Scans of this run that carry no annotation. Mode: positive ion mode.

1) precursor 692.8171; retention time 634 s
117.096 ... 85;
175.137 ... 57;
380.249 ... 54;
389.253 ... 85;
405.248 ... 58;
409.268 ... 58;
417.267 ... 71;
438.290 ... 64;
446.287 ... 85;
447.294 ... 100;
467.311 ... 53;
475.308 ... 68;
504.328 ... 62;
505.335 ... 82;
563.377 ... 82;
621.419 ... 80;
637.413 ... 61;
679.460 ... 85

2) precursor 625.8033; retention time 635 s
117.096 ... 44;
175.137 ... 30;
313.201 ... 27;
331.212 ... 24;
371.243 ... 27;
380.249 ... 39;
389.253 ... 80;
409.269 ... 42;
438.290 ... 49;
438.791 ... 24;
447.294 ... 100;
448.296 ... 24;
467.311 ... 42;
496.333 ... 36;
505.336 ... 82;
563.377 ... 80;
621.419 ... 78;
622.421 ... 26

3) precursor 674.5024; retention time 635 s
117.096 ... 73;
175.137 ... 72;
361.222 ... 50;
389.253 ... 66;
409.268 ... 47;
419.263 ... 64;
424.275 ... 71;
438.288 ... 47;
447.295 ... 100;
453.295 ... 52;
477.305 ... 61;
482.315 ... 56;
505.336 ... 79;
535.347 ... 59;
563.379 ... 73;
593.389 ... 58;
621.418 ... 76;
651.430 ... 74

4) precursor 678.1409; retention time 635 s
117.095 ... 93;
175.137 ... 63;
361.222 ... 58;
389.252 ... 87;
395.254 ... 60;
409.269 ... 58;
419.263 ... 76;
424.275 ... 87;
438.289 ... 64;
447.294 ... 100;
453.296 ... 89;
477.305 ... 68;
482.316 ... 64;
505.336 ... 88;
511.337 ... 67;
563.376 ... 82;
621.418 ... 75;
651.429 ... 74

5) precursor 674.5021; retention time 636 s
117.096 ... 100;
175.137 ... 70;
233.178 ... 51;
389.254 ... 71;
395.255 ... 55;
419.263 ... 69;
424.275 ... 54;
438.290 ... 50;
447.296 ... 95;
453.296 ... 59;
477.305 ... 62;
482.316 ... 54;
505.335 ... 82;
535.347 ... 56;
563.378 ... 75;
593.387 ... 63;
621.419 ... 68;
651.428 ... 66

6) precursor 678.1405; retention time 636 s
117.096 ... 8;
175.137 ... 6;
389.254 ... 8;
409.269 ... 7;
419.265 ... 7;
424.275 ... 9;
438.292 ... 7;
447.294 ... 12;
453.296 ... 8;
467.312 ... 6;
477.304 ... 7;
482.316 ... 7;
505.335 ... 9;
535.346 ... 6;
563.378 ... 8;
621.419 ... 8;
651.429 ... 8;
678.130 ... 100

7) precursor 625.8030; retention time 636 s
117.096 ... 41;
175.137 ... 36;
313.201 ... 33;
331.211 ... 30;
351.229 ... 26;
371.243 ... 29;
380.249 ... 41;
389.254 ... 86;
409.270 ... 56;
438.290 ... 54;
447.295 ... 100;
467.312 ... 45;
496.332 ... 38;
505.336 ... 93;
525.354 ... 25;
563.378 ... 72;
621.421 ... 85;
622.423 ... 30

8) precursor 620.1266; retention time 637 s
115.081 ... 32;
117.096 ... 78;
157.126 ... 36;
175.137 ... 62;
233.177 ... 42;
351.227 ... 28;
371.244 ... 28;
380.250 ... 56;
389.252 ... 76;
409.269 ... 59;
409.773 ... 29;
438.289 ... 45;
447.295 ... 100;
448.297 ... 29;
467.310 ... 47;
496.331 ... 32;
505.337 ... 92;
563.376 ... 62

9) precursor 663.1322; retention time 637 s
117.096 ... 100;
175.137 ... 64;
375.238 ... 59;
389.254 ... 69;
402.263 ... 52;
409.271 ... 44;
431.285 ... 62;
433.280 ... 73;
438.290 ... 44;
447.297 ... 92;
460.306 ... 50;
489.324 ... 48;
491.322 ... 60;
505.338 ... 72;
549.363 ... 58;
563.378 ... 62;
607.408 ... 51;
621.421 ... 75

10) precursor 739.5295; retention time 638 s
87.050 ... 27;
99.086 ... 52;
115.080 ... 43;
117.096 ... 100;
133.091 ... 31;
157.127 ... 57;
175.138 ... 72;
233.179 ... 41;
389.253 ... 27;
435.263 ... 31;
447.296 ... 39;
505.338 ... 33;
563.382 ... 33;
621.419 ... 37;
679.461 ... 31;
736.162 ... 39;
736.495 ... 35;
737.506 ... 38

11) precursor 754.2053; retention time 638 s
99.086 ... 48;
115.080 ... 41;
117.096 ... 100;
133.092 ... 38;
157.127 ... 44;
175.138 ... 88;
233.179 ... 42;
389.252 ... 42;
425.267 ... 36;
447.297 ... 59;
454.287 ... 38;
505.339 ... 54;
512.329 ... 35;
563.378 ... 45;
621.421 ... 51;
679.465 ... 48;
711.455 ... 45;
737.504 ... 52

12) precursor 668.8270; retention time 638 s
87.050 ... 39;
99.087 ... 46;
115.079 ... 28;
117.096 ... 100;
157.127 ... 47;
175.138 ... 60;
233.180 ... 46;
389.255 ... 51;
419.266 ... 34;
424.280 ... 28;
447.296 ... 54;
453.296 ... 30;
477.305 ... 44;
505.338 ... 41;
535.348 ... 36;
563.379 ... 44;
593.388 ... 34;
651.434 ... 27

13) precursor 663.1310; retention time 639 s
117.096 ... 7;
375.239 ... 5;
389.254 ... 7;
402.264 ... 4;
409.271 ... 5;
431.284 ... 6;
433.282 ... 6;
438.291 ... 5;
447.296 ... 9;
460.305 ... 5;
489.325 ... 4;
491.322 ... 6;
505.339 ... 7;
549.364 ... 5;
563.379 ... 6;
607.406 ... 5;
621.421 ... 7;
663.122 ... 100

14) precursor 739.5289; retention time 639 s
99.086 ... 56;
115.080 ... 47;
117.096 ... 100;
157.128 ... 51;
175.137 ... 97;
233.179 ... 66;
389.255 ... 41;
447.296 ... 63;
461.294 ... 46;
490.315 ... 42;
505.339 ... 48;
563.379 ... 51;
621.422 ... 66;
679.464 ... 54;
725.468 ... 53;
736.158 ... 41;
736.499 ... 41;
737.508 ... 61

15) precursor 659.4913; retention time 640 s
117.096 ... 85;
175.137 ... 73;
375.239 ... 56;
389.255 ... 75;
402.265 ... 46;
409.272 ... 51;
431.283 ... 56;
433.280 ... 73;
438.292 ... 52;
447.297 ... 100;
460.308 ... 66;
467.311 ... 46;
491.322 ... 67;
505.338 ... 85;
549.364 ... 61;
563.380 ... 76;
607.405 ... 63;
621.422 ... 82

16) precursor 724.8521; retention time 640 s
87.050 ... 43;
99.086 ... 38;
115.080 ... 42;
117.096 ... 100;
157.127 ... 49;
175.138 ... 79;
186.129 ... 31;
233.179 ... 47;
389.256 ... 39;
439.283 ... 36;
447.297 ... 41;
505.337 ... 46;
563.380 ... 39;
621.422 ... 40;
679.468 ... 44;
681.442 ... 37;
721.491 ... 44;
721.826 ... 37

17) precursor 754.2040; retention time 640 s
87.050 ... 34;
99.086 ... 36;
117.096 ... 100;
157.126 ... 39;
175.138 ... 76;
233.178 ... 52;
389.253 ... 39;
421.244 ... 36;
438.292 ... 34;
447.299 ... 51;
505.340 ... 47;
563.380 ... 49;
595.367 ... 36;
621.424 ... 57;
679.466 ... 54;
711.456 ... 35;
737.506 ... 45;
750.841 ... 35

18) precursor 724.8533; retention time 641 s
87.050 ... 36;
99.086 ... 43;
115.080 ... 44;
117.096 ... 100;
157.126 ... 53;
175.138 ... 77;
233.179 ... 43;
389.254 ... 40;
391.234 ... 33;
439.282 ... 36;
447.295 ... 54;
468.306 ... 33;
505.337 ... 53;
563.379 ... 44;
621.422 ... 43;
679.463 ... 39;
681.445 ... 33;
721.486 ... 35

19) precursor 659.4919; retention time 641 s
117.096 ... 81;
175.138 ... 65;
375.238 ... 63;
389.255 ... 76;
402.264 ... 55;
409.271 ... 53;
431.284 ... 57;
433.281 ... 79;
438.292 ... 57;
447.296 ... 100;
460.304 ... 54;
467.312 ... 49;
491.323 ... 77;
505.336 ... 85;
549.363 ... 62;
563.381 ... 75;
607.406 ... 68;
621.421 ... 71

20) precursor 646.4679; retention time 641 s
117.097 ... 55;
175.137 ... 53;
186.129 ... 31;
233.179 ... 34;
313.202 ... 38;
380.250 ... 52;
389.255 ... 82;
409.270 ... 61;
438.291 ... 57;
447.296 ... 100;
467.313 ... 48;
496.334 ... 41;
505.338 ... 93;
563.380 ... 84;
621.421 ... 87;
622.422 ... 31;
643.440 ... 43;
643.773 ... 35

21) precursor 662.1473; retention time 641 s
117.096 ... 81;
175.138 ... 67;
375.238 ... 61;
380.250 ... 48;
389.255 ... 79;
402.263 ... 53;
431.284 ... 65;
433.279 ... 91;
438.291 ... 54;
447.296 ... 100;
460.305 ... 59;
489.325 ... 52;
491.321 ... 74;
505.338 ... 91;
549.364 ... 69;
563.380 ... 84;
607.404 ... 76;
621.421 ... 82

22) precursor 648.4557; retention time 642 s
117.096 ... 8;
175.137 ... 7;
186.130 ... 4;
313.201 ... 4;
371.245 ... 4;
380.250 ... 7;
389.254 ... 11;
409.271 ... 10;
438.292 ... 10;
438.792 ... 4;
447.295 ... 15;
467.312 ... 8;
496.332 ... 7;
505.337 ... 12;
525.356 ... 5;
563.379 ... 10;
621.421 ... 12;
648.446 ... 100

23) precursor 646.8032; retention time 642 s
117.096 ... 64;
175.137 ... 44;
233.179 ... 30;
313.201 ... 26;
331.211 ... 26;
380.250 ... 36;
389.253 ... 82;
409.271 ... 42;
438.291 ... 50;
438.793 ... 27;
447.295 ... 100;
448.299 ... 26;
467.312 ... 44;
496.335 ... 35;
505.336 ... 88;
563.378 ... 76;
621.419 ... 84;
622.424 ... 26

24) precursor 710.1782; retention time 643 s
99.086 ... 42;
117.095 ... 100;
157.127 ... 47;
175.137 ... 73;
233.179 ... 43;
389.253 ... 53;
405.249 ... 42;
409.269 ... 40;
446.289 ... 41;
447.294 ... 73;
475.309 ... 41;
505.338 ... 58;
563.379 ... 51;
579.374 ... 42;
621.418 ... 56;
679.461 ... 62;
695.456 ... 47;
707.148 ... 40

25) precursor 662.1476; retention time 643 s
117.096 ... 74;
175.137 ... 60;
375.238 ... 59;
389.253 ... 70;
402.263 ... 52;
409.270 ... 49;
431.281 ... 65;
433.279 ... 78;
438.291 ... 56;
447.295 ... 100;
460.304 ... 62;
489.323 ... 52;
491.320 ... 76;
505.337 ... 93;
549.363 ... 68;
563.378 ... 77;
607.404 ... 77;
621.420 ... 87

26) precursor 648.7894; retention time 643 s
117.096 ... 57;
175.137 ... 38;
313.203 ... 34;
351.229 ... 33;
380.250 ... 49;
389.254 ... 82;
409.269 ... 70;
438.290 ... 79;
438.794 ... 42;
447.294 ... 100;
467.312 ... 68;
496.333 ... 51;
505.337 ... 92;
525.354 ... 38;
563.378 ... 77;
564.383 ... 34;
621.419 ... 89;
622.423 ... 30

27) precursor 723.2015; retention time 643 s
117.095 ... 100;
175.137 ... 88;
233.179 ... 49;
389.254 ... 57;
410.261 ... 45;
438.289 ... 44;
439.282 ... 48;
447.295 ... 63;
467.310 ... 46;
468.302 ... 48;
497.323 ... 56;
505.337 ... 57;
563.377 ... 52;
621.419 ... 50;
679.461 ... 61;
681.442 ... 48;
721.152 ... 52;
721.486 ... 47

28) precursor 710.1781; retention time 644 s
99.085 ... 53;
117.096 ... 100;
157.127 ... 46;
175.137 ... 72;
233.178 ... 41;
389.253 ... 50;
409.270 ... 37;
417.268 ... 36;
446.288 ... 46;
447.293 ... 66;
463.291 ... 39;
475.309 ... 42;
505.335 ... 65;
563.378 ... 58;
621.419 ... 54;
637.415 ... 37;
679.459 ... 54;
695.458 ... 45

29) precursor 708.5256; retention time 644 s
117.096 ... 100;
157.127 ... 48;
175.137 ... 93;
233.178 ... 49;
389.252 ... 65;
409.271 ... 46;
417.266 ... 56;
446.289 ... 54;
447.294 ... 79;
475.307 ... 51;
504.331 ... 46;
505.335 ... 74;
533.350 ... 44;
563.377 ... 58;
621.419 ... 56;
637.414 ... 47;
679.462 ... 65;
695.455 ... 55

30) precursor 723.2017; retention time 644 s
117.095 ... 98;
175.137 ... 100;
389.254 ... 66;
409.268 ... 62;
410.260 ... 60;
438.289 ... 58;
439.282 ... 72;
447.294 ... 80;
449.275 ... 60;
468.303 ... 62;
497.323 ... 59;
505.336 ... 79;
563.377 ... 77;
621.419 ... 68;
679.461 ... 71;
681.440 ... 54;
721.149 ... 75;
721.481 ... 57

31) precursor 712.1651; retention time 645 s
117.096 ... 84;
175.137 ... 80;
380.249 ... 62;
389.253 ... 88;
409.270 ... 69;
417.267 ... 77;
438.291 ... 63;
446.287 ... 81;
447.295 ... 100;
467.310 ... 58;
475.308 ... 73;
504.328 ... 74;
505.335 ... 97;
521.332 ... 57;
563.377 ... 79;
621.418 ... 72;
679.460 ... 86;
695.455 ... 66

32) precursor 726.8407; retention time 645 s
117.095 ... 87;
175.137 ... 71;
389.254 ... 72;
409.270 ... 66;
410.260 ... 70;
438.289 ... 83;
439.281 ... 88;
447.294 ... 100;
467.309 ... 56;
468.301 ... 77;
497.322 ... 67;
505.336 ... 91;
526.345 ... 67;
563.378 ... 75;
621.420 ... 78;
623.400 ... 59;
679.461 ... 83;
681.440 ... 55

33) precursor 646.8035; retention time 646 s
117.096 ... 51;
175.137 ... 38;
313.202 ... 28;
380.249 ... 41;
389.254 ... 78;
409.270 ... 53;
409.772 ... 26;
438.291 ... 60;
438.792 ... 27;
447.295 ... 100;
467.313 ... 55;
496.332 ... 34;
505.337 ... 99;
525.353 ... 27;
563.378 ... 82;
564.382 ... 26;
621.419 ... 89;
622.424 ... 31

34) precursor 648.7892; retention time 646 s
117.096 ... 47;
175.137 ... 36;
186.129 ... 33;
313.202 ... 32;
351.228 ... 29;
380.249 ... 51;
389.254 ... 75;
409.270 ... 72;
438.290 ... 69;
438.793 ... 35;
447.294 ... 100;
467.312 ... 70;
496.333 ... 49;
505.337 ... 82;
525.354 ... 34;
563.379 ... 77;
621.420 ... 89;
622.423 ... 34

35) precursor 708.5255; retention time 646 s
117.096 ... 100;
157.127 ... 41;
175.137 ... 64;
389.255 ... 61;
405.249 ... 53;
409.269 ... 46;
417.267 ... 51;
446.288 ... 54;
447.294 ... 73;
463.290 ... 42;
475.308 ... 52;
504.331 ... 48;
505.337 ... 71;
563.379 ... 66;
621.423 ... 64;
637.414 ... 51;
679.463 ... 66;
695.455 ... 57

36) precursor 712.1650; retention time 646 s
117.096 ... 86;
175.137 ... 64;
388.247 ... 59;
389.253 ... 79;
405.247 ... 70;
417.268 ... 74;
438.290 ... 67;
446.286 ... 81;
447.295 ... 100;
467.311 ... 60;
475.310 ... 69;
504.330 ... 67;
505.337 ... 87;
533.349 ... 65;
563.376 ... 69;
621.419 ... 74;
679.461 ... 85;
695.456 ... 71

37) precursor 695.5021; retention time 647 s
117.096 ... 100;
157.126 ... 52;
175.137 ... 87;
389.253 ... 70;
419.264 ... 58;
424.276 ... 58;
438.291 ... 53;
447.295 ... 83;
453.298 ... 56;
477.303 ... 54;
505.336 ... 73;
511.336 ... 55;
535.345 ... 52;
563.378 ... 71;
593.389 ... 54;
621.419 ... 62;
651.432 ... 59;
679.463 ... 87

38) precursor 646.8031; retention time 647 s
117.096 ... 51;
175.137 ... 35;
313.202 ... 26;
380.250 ... 40;
389.254 ... 82;
409.269 ... 52;
438.292 ... 52;
447.295 ... 100;
448.299 ... 26;
467.311 ... 46;
467.813 ... 26;
496.333 ... 38;
505.337 ... 87;
525.353 ... 25;
563.379 ... 75;
564.382 ... 25;
621.419 ... 91;
622.422 ... 30

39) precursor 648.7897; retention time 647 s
117.096 ... 44;
175.137 ... 33;
313.202 ... 31;
351.228 ... 30;
380.249 ... 56;
389.253 ... 76;
409.270 ... 69;
409.771 ... 33;
438.290 ... 80;
438.793 ... 34;
447.295 ... 100;
467.311 ... 67;
496.332 ... 52;
505.336 ... 81;
525.353 ... 36;
563.378 ... 85;
621.420 ... 87;
622.422 ... 31

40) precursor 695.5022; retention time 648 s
117.096 ... 100;
157.126 ... 53;
175.137 ... 84;
389.253 ... 60;
409.269 ... 50;
419.263 ... 55;
438.292 ... 47;
447.295 ... 78;
453.297 ... 55;
477.305 ... 55;
482.317 ... 56;
505.335 ... 71;
535.347 ... 52;
563.378 ... 64;
593.390 ... 59;
621.421 ... 67;
651.429 ... 63;
679.461 ... 71

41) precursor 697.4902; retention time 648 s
117.096 ... 76;
175.137 ... 68;
389.255 ... 94;
395.254 ... 86;
409.270 ... 88;
419.264 ... 95;
424.275 ... 93;
438.290 ... 86;
447.295 ... 98;
453.296 ... 89;
477.307 ... 71;
482.317 ... 100;
505.337 ... 83;
511.336 ... 70;
563.378 ... 83;
621.422 ... 79;
651.430 ... 68;
679.463 ... 86

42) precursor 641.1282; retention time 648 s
117.096 ... 65;
157.127 ... 27;
175.136 ... 56;
186.129 ... 25;
233.179 ... 32;
313.204 ... 23;
331.210 ... 22;
380.249 ... 28;
389.253 ... 72;
409.270 ... 40;
438.291 ... 43;
447.295 ... 100;
448.297 ... 22;
467.311 ... 34;
496.332 ... 28;
505.337 ... 85;
563.378 ... 76;
621.420 ... 63

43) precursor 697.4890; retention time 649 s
117.096 ... 8;
389.255 ... 8;
395.255 ... 7;
409.270 ... 7;
419.264 ... 8;
424.276 ... 9;
438.292 ... 7;
447.297 ... 12;
453.297 ... 10;
467.313 ... 7;
482.318 ... 9;
505.336 ... 7;
511.337 ... 7;
563.379 ... 9;
621.422 ... 9;
651.431 ... 7;
679.463 ... 10;
697.480 ... 100

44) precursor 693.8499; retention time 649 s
117.096 ... 100;
175.137 ... 74;
389.255 ... 67;
395.254 ... 67;
419.264 ... 67;
424.275 ... 73;
447.295 ... 90;
453.298 ... 69;
477.308 ... 66;
482.317 ... 63;
505.337 ... 79;
511.339 ... 64;
535.349 ... 57;
563.379 ... 68;
593.390 ... 54;
621.420 ... 71;
651.431 ... 65;
679.462 ... 79

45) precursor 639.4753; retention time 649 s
108.091 ... 31;
117.096 ... 76;
157.128 ... 32;
175.137 ... 56;
233.180 ... 34;
313.202 ... 30;
331.214 ... 28;
380.251 ... 34;
389.254 ... 73;
409.270 ... 48;
438.292 ... 56;
447.295 ... 100;
467.314 ... 46;
467.814 ... 29;
496.333 ... 39;
505.338 ... 74;
563.380 ... 60;
621.420 ... 52

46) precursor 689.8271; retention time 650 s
99.086 ... 51;
115.081 ... 39;
117.096 ... 100;
157.127 ... 44;
175.137 ... 83;
233.179 ... 57;
389.254 ... 53;
419.265 ... 46;
447.295 ... 53;
453.297 ... 33;
477.305 ... 46;
505.337 ... 59;
535.348 ... 43;
563.380 ... 58;
593.388 ... 48;
621.420 ... 48;
651.432 ... 48;
679.464 ... 36

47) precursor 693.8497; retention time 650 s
117.096 ... 100;
175.137 ... 68;
389.255 ... 61;
395.256 ... 58;
409.270 ... 54;
419.265 ... 68;
424.276 ... 66;
438.292 ... 63;
447.296 ... 85;
453.297 ... 55;
467.312 ... 52;
477.305 ... 57;
482.318 ... 53;
505.338 ... 68;
563.378 ... 61;
621.419 ... 72;
651.434 ... 66;
679.463 ... 77

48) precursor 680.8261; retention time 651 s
117.096 ... 100;
175.137 ... 82;
233.179 ... 55;
389.255 ... 65;
402.264 ... 54;
433.280 ... 74;
438.292 ... 54;
447.296 ... 89;
491.323 ... 73;
505.339 ... 83;
549.363 ... 57;
563.378 ... 77;
621.421 ... 71;
665.448 ... 69;
677.462 ... 60;
677.710 ... 75;
677.965 ... 54;
678.457 ... 65

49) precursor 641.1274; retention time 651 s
99.086 ... 23;
115.080 ... 32;
117.096 ... 74;
157.127 ... 29;
175.138 ... 52;
186.129 ... 27;
233.179 ... 34;
313.202 ... 25;
380.249 ... 30;
389.255 ... 79;
409.270 ... 39;
438.292 ... 47;
447.295 ... 100;
467.313 ... 45;
496.334 ... 33;
505.338 ... 89;
563.381 ... 80;
621.423 ... 64

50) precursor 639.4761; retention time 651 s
99.086 ... 31;
117.096 ... 78;
157.129 ... 38;
175.138 ... 73;
233.180 ... 31;
313.201 ... 33;
351.229 ... 32;
380.248 ... 46;
389.255 ... 79;
409.272 ... 60;
409.772 ... 36;
438.291 ... 52;
447.295 ... 100;
467.314 ... 39;
496.337 ... 36;
505.335 ... 92;
563.378 ... 69;
621.423 ... 65

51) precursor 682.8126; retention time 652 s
117.096 ... 12;
389.254 ... 8;
409.271 ... 9;
431.283 ... 11;
433.281 ... 9;
438.291 ... 9;
447.297 ... 11;
460.305 ... 11;
467.314 ... 9;
489.325 ... 9;
491.321 ... 8;
496.332 ... 8;
505.337 ... 9;
563.380 ... 10;
621.421 ... 9;
665.448 ... 10;
679.466 ... 11;
682.804 ... 100

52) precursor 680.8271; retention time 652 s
117.096 ... 100;
175.137 ... 69;
375.239 ... 55;
389.254 ... 80;
402.263 ... 50;
409.271 ... 51;
431.283 ... 58;
433.280 ... 77;
438.292 ... 56;
447.295 ... 94;
489.325 ... 56;
491.323 ... 67;
505.338 ... 87;
549.363 ... 56;
563.378 ... 79;
607.406 ... 57;
621.422 ... 72;
665.447 ... 68

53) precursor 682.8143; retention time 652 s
117.096 ... 100;
389.254 ... 96;
402.263 ... 73;
409.270 ... 84;
431.283 ... 91;
433.280 ... 96;
438.291 ... 80;
447.295 ... 100;
460.304 ... 88;
467.314 ... 75;
489.326 ... 78;
491.323 ... 65;
505.337 ... 95;
563.379 ... 72;
607.404 ... 79;
621.421 ... 87;
665.448 ... 77;
679.465 ... 94

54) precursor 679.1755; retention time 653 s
117.096 ... 100;
175.137 ... 79;
389.254 ... 86;
402.263 ... 63;
409.269 ... 66;
431.282 ... 83;
433.280 ... 77;
438.292 ... 68;
447.295 ... 100;
460.306 ... 64;
489.325 ... 58;
491.322 ... 74;
505.337 ... 85;
549.364 ... 57;
563.379 ... 74;
607.405 ... 63;
621.419 ... 81;
665.446 ... 74

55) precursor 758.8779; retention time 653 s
115.080 ... 44;
117.096 ... 100;
157.126 ... 50;
175.137 ... 87;
233.179 ... 40;
377.217 ... 33;
389.254 ... 35;
447.293 ... 44;
493.303 ... 36;
505.340 ... 47;
519.337 ... 34;
563.380 ... 38;
621.420 ... 43;
667.431 ... 37;
679.461 ... 48;
725.467 ... 33;
737.506 ... 38;
755.507 ... 43

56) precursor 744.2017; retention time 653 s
99.086 ... 50;
115.080 ... 45;
117.096 ... 100;
157.126 ... 50;
175.138 ... 67;
233.177 ... 40;
447.295 ... 51;
477.304 ... 35;
497.322 ... 35;
505.337 ... 43;
563.378 ... 46;
621.418 ... 39;
679.462 ... 48;
737.507 ... 41;
740.492 ... 47;
740.836 ... 45;
741.171 ... 47;
741.505 ... 40

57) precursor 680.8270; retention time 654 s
117.096 ... 100;
175.137 ... 59;
375.239 ... 57;
389.254 ... 75;
402.263 ... 48;
409.271 ... 52;
431.282 ... 63;
433.280 ... 78;
438.291 ... 51;
447.296 ... 91;
460.304 ... 53;
491.322 ... 78;
505.337 ... 88;
549.363 ... 68;
563.380 ... 78;
607.405 ... 64;
621.420 ... 71;
665.449 ... 72

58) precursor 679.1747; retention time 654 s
117.096 ... 92;
175.137 ... 56;
389.254 ... 77;
409.271 ... 55;
431.282 ... 67;
433.280 ... 79;
438.291 ... 66;
447.295 ... 100;
460.303 ... 71;
467.313 ... 55;
489.323 ... 56;
491.322 ... 62;
505.337 ... 77;
549.362 ... 57;
563.380 ... 70;
607.405 ... 64;
621.422 ... 77;
665.448 ... 74

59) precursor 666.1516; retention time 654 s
117.096 ... 56;
175.138 ... 51;
233.178 ... 28;
380.251 ... 35;
389.255 ... 69;
409.270 ... 52;
438.293 ... 51;
438.793 ... 29;
447.296 ... 100;
467.314 ... 45;
496.333 ... 36;
505.336 ... 76;
525.355 ... 36;
563.379 ... 68;
621.421 ... 72;
662.790 ... 36;
663.120 ... 50;
663.458 ... 32

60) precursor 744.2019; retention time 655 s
99.086 ... 37;
115.080 ... 36;
117.095 ... 100;
157.127 ... 46;
175.138 ... 57;
233.179 ... 43;
389.255 ... 34;
438.291 ... 38;
439.282 ... 37;
447.297 ... 44;
449.275 ... 30;
505.335 ... 36;
621.422 ... 41;
679.461 ... 36;
681.441 ... 30;
737.504 ... 43;
739.486 ... 30;
740.497 ... 33

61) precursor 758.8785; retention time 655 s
99.086 ... 36;
115.080 ... 39;
117.096 ... 100;
133.091 ... 36;
157.127 ... 39;
175.138 ... 75;
233.179 ... 43;
389.253 ... 36;
447.296 ... 57;
461.297 ... 42;
490.315 ... 37;
505.338 ... 52;
519.335 ... 41;
563.378 ... 38;
621.421 ... 43;
667.427 ... 37;
679.463 ... 50;
737.507 ... 47

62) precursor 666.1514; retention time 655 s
117.095 ... 67;
175.137 ... 45;
313.201 ... 33;
380.247 ... 42;
389.253 ... 79;
409.269 ... 64;
438.288 ... 58;
438.789 ... 29;
447.293 ... 100;
448.297 ... 30;
467.310 ... 57;
467.811 ... 31;
496.332 ... 43;
505.334 ... 89;
525.350 ... 32;
563.376 ... 83;
621.417 ... 83;
622.420 ... 33

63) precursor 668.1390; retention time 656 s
117.096 ... 63;
175.137 ... 49;
186.128 ... 39;
351.226 ... 38;
380.247 ... 60;
389.252 ... 84;
409.269 ... 85;
409.769 ... 40;
438.288 ... 92;
438.790 ... 45;
447.294 ... 100;
467.311 ... 79;
467.812 ... 38;
496.330 ... 61;
505.335 ... 85;
525.351 ... 49;
563.375 ... 84;
621.418 ... 83

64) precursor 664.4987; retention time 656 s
117.095 ... 64;
175.137 ... 53;
233.178 ... 36;
313.200 ... 32;
351.227 ... 31;
380.247 ... 52;
389.252 ... 81;
409.268 ... 73;
438.288 ... 70;
447.293 ... 100;
467.310 ... 72;
467.811 ... 34;
496.331 ... 49;
505.334 ... 92;
525.350 ... 44;
563.375 ... 85;
621.417 ... 94;
622.422 ... 32

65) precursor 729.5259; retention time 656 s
117.096 ... 100;
157.125 ... 58;
175.137 ... 76;
233.178 ... 47;
389.251 ... 54;
417.265 ... 49;
446.286 ... 45;
447.295 ... 67;
463.286 ... 41;
475.306 ... 40;
504.329 ... 42;
505.336 ... 48;
563.376 ... 42;
637.411 ... 45;
679.460 ... 53;
695.453 ... 50;
726.157 ... 49;
726.488 ... 47

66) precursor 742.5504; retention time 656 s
99.085 ... 52;
117.095 ... 99;
157.127 ... 62;
175.136 ... 100;
389.252 ... 55;
409.268 ... 53;
438.287 ... 57;
447.295 ... 59;
467.309 ... 53;
468.301 ... 62;
497.319 ... 62;
505.334 ... 61;
526.341 ... 52;
555.361 ... 53;
621.420 ... 60;
679.460 ... 61;
737.499 ... 64;
740.494 ... 68

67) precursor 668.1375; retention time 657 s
117.095 ... 53;
175.136 ... 39;
313.201 ... 34;
351.226 ... 33;
371.242 ... 33;
380.247 ... 63;
389.251 ... 76;
409.268 ... 78;
438.288 ... 84;
438.792 ... 40;
447.293 ... 100;
467.309 ... 74;
467.811 ... 40;
496.331 ... 58;
505.333 ... 83;
525.352 ... 46;
563.376 ... 72;
621.417 ... 83

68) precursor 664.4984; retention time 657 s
117.095 ... 57;
175.136 ... 44;
233.178 ... 31;
313.200 ... 28;
331.212 ... 28;
380.248 ... 47;
389.251 ... 78;
409.268 ... 63;
409.768 ... 31;
438.289 ... 66;
438.791 ... 28;
447.293 ... 100;
467.309 ... 61;
496.329 ... 54;
505.334 ... 91;
525.351 ... 36;
563.376 ... 81;
621.417 ... 86

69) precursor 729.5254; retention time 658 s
99.085 ... 44;
115.080 ... 41;
117.096 ... 100;
157.124 ... 49;
175.137 ... 73;
233.178 ... 40;
389.251 ... 50;
417.263 ... 42;
438.287 ... 52;
446.287 ... 41;
447.296 ... 67;
475.308 ... 43;
505.334 ... 65;
563.376 ... 59;
621.418 ... 53;
637.411 ... 42;
679.459 ... 55;
695.453 ... 50

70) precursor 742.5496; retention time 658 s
99.085 ... 63;
117.095 ... 97;
157.127 ... 49;
175.137 ... 100;
233.177 ... 52;
389.252 ... 52;
439.280 ... 64;
447.294 ... 68;
468.299 ... 55;
497.322 ... 57;
505.334 ... 72;
526.342 ... 54;
563.376 ... 52;
621.418 ... 58;
679.457 ... 60;
737.498 ... 65;
739.478 ... 57;
740.491 ... 60

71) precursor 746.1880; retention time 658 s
117.095 ... 78;
175.136 ... 57;
381.239 ... 54;
389.251 ... 58;
410.259 ... 77;
438.287 ... 63;
439.279 ... 71;
447.291 ... 100;
467.307 ... 63;
468.302 ... 73;
497.320 ... 78;
505.333 ... 73;
526.341 ... 69;
563.375 ... 70;
621.416 ... 61;
679.460 ... 72;
737.502 ... 81;
739.481 ... 59

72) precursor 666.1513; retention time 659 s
117.096 ... 57;
175.137 ... 46;
233.177 ... 27;
380.249 ... 38;
389.253 ... 73;
409.269 ... 55;
438.290 ... 62;
438.792 ... 28;
447.295 ... 100;
467.311 ... 55;
467.813 ... 29;
496.331 ... 48;
496.833 ... 27;
505.336 ... 93;
525.354 ... 35;
563.377 ... 73;
621.419 ... 84;
622.423 ... 30

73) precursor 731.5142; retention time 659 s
117.096 ... 100;
157.127 ... 60;
175.137 ... 74;
389.253 ... 61;
409.269 ... 60;
417.266 ... 68;
438.289 ... 68;
446.287 ... 75;
447.294 ... 89;
467.310 ... 62;
475.306 ... 74;
504.330 ... 72;
505.335 ... 76;
533.350 ... 63;
563.376 ... 68;
621.420 ... 69;
679.461 ... 71;
695.453 ... 62

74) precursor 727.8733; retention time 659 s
117.096 ... 100;
157.127 ... 67;
175.137 ... 96;
233.178 ... 61;
389.253 ... 59;
409.269 ... 52;
446.288 ... 62;
447.294 ... 67;
463.290 ... 50;
467.314 ... 51;
475.310 ... 65;
504.329 ... 70;
505.337 ... 71;
563.376 ... 54;
621.419 ... 63;
679.459 ... 66;
695.454 ... 53;
725.488 ... 50

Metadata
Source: Mus musculus
Instrument: impact
Method: LC-MS C18 positive ESI, maXis Impact
Material: feces
Treatment: Trypanosoma cruzi infection (CL+Luc)
Latitude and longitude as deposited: 32.84 N, 117.26 W
Extract: 50% methanol
Time: day 17 post-infection
Infection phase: post
Health: Chagas disease (infected)
Tags: Chagas, fecal, Trypanosoma cruzi
Accession: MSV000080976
